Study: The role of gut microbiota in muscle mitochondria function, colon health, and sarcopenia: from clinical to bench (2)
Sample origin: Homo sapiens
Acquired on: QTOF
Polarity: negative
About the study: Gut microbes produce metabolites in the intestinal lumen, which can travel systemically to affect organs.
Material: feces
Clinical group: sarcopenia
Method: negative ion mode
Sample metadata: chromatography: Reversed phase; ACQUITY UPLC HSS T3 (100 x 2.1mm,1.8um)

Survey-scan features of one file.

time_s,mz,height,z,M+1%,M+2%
421,299.141,4.5e2,-,-,-
421,428.218,3.0e2,-,-,-
422,405.263,3.6e2,-,-,-
422,627.292,8.8e2,-,-,-
422,507.331,7.1e2,-,-,-
423,257.175,7.5e2,-,-,-
423,652.294,3.7e2,-,-,-
423,155.145,6.9e2,-,-,-
424,269.176,5.8e2,-,-,-
424,316.135,2.8e2,-,-,-
424,315.253,5.0e2,-,-,-
424,529.866,2.9e2,-,-,-
425,515.302,3.2e2,-,-,-
425,313.238,2.8e2,-,-,-
425,427.261,9.4e2,-,-,-
425,407.279,5.3e2,-,-,-
425,509.309,4.2e2,-,-,-
425,101.002,2.9e2,-,-,-
426,243.790,3.3e2,-,-,-
427,203.832,3.7e2,-,-,-
427,520.909,3.5e2,-,-,-
427,270.974,2.7e2,-,-,-
427,327.216,5.4e2,-,-,-
428,514.337,4.1e2,-,-,-
428,173.012,3.5e2,-,-,-
428,224.826,3.3e2,-,-,-
428,417.263,7.7e2,-,-,-
428,531.299,7.6e2,1,43,-
428,530.307,6.3e2,-,-,-
428,487.318,5.5e2,-,-,-
428,486.316,4.6e2,-,-,-
428,222.830,3.9e2,-,-,-
428,539.356,3.2e2,-,-,-
429,533.283,1.2e3,1,35,-
429,546.273,1.1e3,1,34,-
429,548.230,9.4e2,1,46,-
429,506.263,7.1e2,-,-,-
429,573.170,3.6e2,-,-,-
429,652.296,3.3e2,-,-,-
429,634.887,3.3e2,-,-,-
429,572.342,3.1e2,-,-,-
429,568.254,3.8e2,-,-,-
429,613.298,3.4e2,-,-,-
430,356.170,6.0e2,-,-,-
430,627.293,1.1e3,1,42,38
430,155.865,7.8e2,-,-,-
430,537.328,4.3e2,-,-,-
430,393.234,3.0e2,-,-,-
431,153.868,9.1e2,-,-,-
431,487.340,6.1e2,-,-,-
431,556.329,3.2e2,-,-,-
432,523.310,3.0e2,-,-,-
432,499.916,3.3e2,-,-,-
433,399.220,1.1e3,1,30,-
433,485.256,7.0e2,-,-,-
433,513.288,3.0e2,-,-,-
433,768.863,2.8e2,-,-,-
433,550.109,1.0e3,1,35,97
433,474.246,8.5e2,-,-,-
433,427.257,7.8e2,-,-,-
433,447.226,5.6e2,-,-,-
433,449.291,4.8e2,-,-,-
433,550.231,4.0e2,-,-,-
433,545.320,3.6e2,-,-,-
433,554.106,3.6e2,-,-,-
434,537.229,3.6e2,-,-,-
434,423.273,2.9e2,-,-,-
434,547.257,2.7e2,-,-,-
434,595.293,4.1e2,-,-,-
434,559.329,3.5e2,-,-,-
435,407.279,5.1e2,-,-,-
435,145.865,3.5e2,-,-,-
436,381.171,6.8e2,-,-,-
436,210.999,5.4e2,-,-,-
436,270.252,3.5e2,-,-,-
437,983.990,3.9e2,-,-,-
437,218.006,2.6e2,-,-,-
438,201.025,6.3e2,-,-,-
438,311.222,4.1e2,-,-,-
438,198.907,6.4e2,-,-,-
438,223.840,3.7e2,-,-,-
439,243.790,5.0e2,-,-,-
439,556.330,4.3e2,-,-,-
439,535.271,3.6e2,-,-,-
439,270.974,3.0e2,-,-,-
440,194.956,3.2e2,-,-,-
440,384.203,4.0e2,-,-,-
440,182.930,2.5e2,-,-,-
441,101.002,3.2e2,-,-,-
441,554.346,3.1e2,-,-,-
441,768.859,2.6e2,-,-,-
442,349.214,4.1e2,-,-,-
442,119.947,3.5e2,-,-,-
442,193.815,3.0e2,-,-,-
442,387.252,6.8e2,-,-,-
442,199.902,3.5e2,-,-,-
442,203.832,3.2e2,-,-,-
443,141.017,9.6e2,-,-,-
443,211.947,8.0e2,-,-,-
443,393.239,3.4e2,-,-,-
443,441.285,3.1e2,-,-,-
443,559.328,5.2e2,-,-,-
443,509.309,3.8e2,-,-,-
443,511.273,3.0e2,-,-,-
444,222.952,1.2e3,-,-,-
444,465.320,1.1e3,-,-,-
444,482.284,6.0e2,-,-,-
444,172.884,4.7e2,-,-,-
445,512.267,9.0e2,-,-,-
445,173.012,3.6e2,-,-,-
445,255.630,8.9e2,-,-,-
446,511.323,5.2e2,-,-,-
446,556.119,4.3e2,-,-,-
446,617.341,3.5e2,-,-,-
446,768.862,3.4e2,-,-,-
447,555.126,4.0e2,-,-,-
447,634.888,3.0e2,-,-,-
447,476.262,1.2e3,1,34,-
447,424.245,1.1e3,-,-,-
447,511.233,5.9e2,-,-,-
447,421.184,5.9e2,-,-,-
447,487.271,4.9e2,-,-,-
447,197.962,3.0e2,-,-,-
447,552.247,2.8e2,-,-,-
448,552.125,1.2e3,1,28,-
448,473.287,8.5e2,-,-,-
448,556.219,5.3e2,-,-,-
448,451.240,3.5e2,-,-,-
448,539.243,3.1e2,-,-,-
448,557.313,3.0e2,-,-,-
448,450.246,2.6e2,-,-,-
448,493.313,4.4e2,-,-,-
448,395.188,4.0e2,-,-,-
449,493.351,4.1e2,-,-,-
449,451.305,3.2e2,-,-,-
449,364.938,3.0e2,-,-,-
449,529.199,2.8e2,-,-,-
450,145.865,2.9e2,-,-,-
450,650.866,2.4e2,-,-,-
451,553.319,7.6e2,-,-,-
451,169.160,6.0e2,-,-,-
451,210.949,5.3e2,-,-,-
451,983.989,3.2e2,-,-,-
452,241.181,4.5e2,-,-,-
452,529.867,3.1e2,-,-,-
452,393.238,3.1e2,-,-,-
452,542.368,3.1e2,-,-,-
453,454.279,1.1e3,-,-,-
453,449.243,9.0e2,-,-,-
453,516.148,5.8e2,-,-,-
453,573.194,4.8e2,-,-,-
453,518.145,4.5e2,-,-,-
453,556.347,3.6e2,-,-,-
453,552.246,2.9e2,-,-,-
453,473.286,8.2e2,-,-,-
453,549.273,3.2e2,-,-,-
454,513.283,5.0e2,-,-,-
454,193.816,3.9e2,-,-,-
454,119.947,3.5e2,-,-,-
455,434.265,1.2e3,-,-,-
455,488.236,8.8e2,-,-,-
455,499.330,5.1e2,-,-,-
455,195.139,5.8e2,-,-,-
455,511.271,5.2e2,-,-,-
455,770.863,2.6e2,-,-,-
456,98.956,3.8e2,-,-,-
456,499.915,3.5e2,-,-,-
457,265.181,1.2e3,-,-,-
457,301.157,4.2e2,-,-,-
457,364.937,3.8e2,-,-,-
458,550.230,4.4e2,-,-,-
458,486.259,4.1e2,-,-,-
458,547.258,3.7e2,-,-,-
458,556.347,3.6e2,-,-,-
458,509.220,9.2e2,-,-,-
458,227.201,7.7e2,-,-,-
458,537.229,3.9e2,-,-,-
458,650.864,3.5e2,-,-,-
458,554.105,3.5e2,-,-,-
458,137.892,3.4e2,-,-,-
458,571.294,3.1e2,-,-,-
459,447.227,1.1e3,1,26,50
459,550.109,9.6e2,-,-,-
459,241.793,8.2e2,-,-,-
459,495.330,6.9e2,-,-,-
459,132.900,6.1e2,-,-,-
459,896.491,4.0e2,-,-,-
459,222.829,3.5e2,-,-,-
459,279.767,3.2e2,-,-,-
459,468.272,2.9e2,-,-,-
459,465.288,2.9e2,-,-,-
459,485.256,9.7e2,-,-,-
459,552.107,8.5e2,-,-,-
459,571.178,7.5e2,1,58,41
459,574.172,5.9e2,-,-,-
459,880.484,3.7e2,-,-,-
459,509.308,2.9e2,-,-,-
460,556.217,5.1e2,-,-,-
460,178.834,4.2e2,-,-,-
460,145.865,3.4e2,-,-,-
